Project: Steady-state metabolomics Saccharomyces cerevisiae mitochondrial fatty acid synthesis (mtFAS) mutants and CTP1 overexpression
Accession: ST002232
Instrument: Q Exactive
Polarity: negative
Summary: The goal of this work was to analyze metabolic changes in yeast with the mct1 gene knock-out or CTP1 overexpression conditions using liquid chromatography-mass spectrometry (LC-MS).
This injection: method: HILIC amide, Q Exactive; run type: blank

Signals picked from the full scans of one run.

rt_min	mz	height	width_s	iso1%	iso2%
16.55	134.895	8.3e6	5	1	30
16.76	116.929	1.1e7	2	-	-
16.76	134.895	1.1e7	1	-	-
16.76	194.906	1.0e7	1	-	-
16.82	194.906	1.1e7	2	-	-
16.82	134.895	9.8e6	2	-	-
16.87	194.906	8.9e6	2	-	-
16.87	134.895	7.8e6	1	-	-
17.14	194.906	1.2e7	5	-	-
17.14	134.895	7.6e6	4	-	-
17.29	134.895	7.0e6	2	-	-
17.43	134.895	8.5e6	3	-	-
17.57	116.929	1.0e7	1	-	-
17.61	194.906	1.5e7	4	-	-
17.64	134.895	1.0e7	3	-	-
17.70	116.929	8.7e6	1	1	5
17.77	194.906	1.7e7	7	1	9
17.77	116.929	1.3e7	8	-	-
17.77	134.895	1.2e7	6	-	-
17.77	136.892	3.5e6	6	-	-
17.84	116.929	9.4e6	1	-	-
17.97	194.906	1.7e7	3	-	-
17.97	116.929	1.2e7	4	0	3
17.97	136.892	3.6e6	2	-	-
17.99	116.929	1.1e7	2	-	-
18.04	194.906	1.7e7	2	-	-
18.04	116.929	1.2e7	4	-	-
18.04	134.895	9.7e6	2	1	32
18.07	116.929	5.4e6	1	-	-
18.10	116.929	9.4e6	2	-	-
18.16	134.895	1.0e7	8	-	-
18.27	134.895	7.7e6	2	-	-
18.45	194.906	2.3e7	11	-	-
18.45	134.895	1.4e7	6	1	30
18.45	236.953	3.8e6	6	-	-
18.45	195.906	3.6e6	11	-	-
19.40	116.929	1.3e7	1	1	-
19.53	116.929	1.4e7	1	-	-
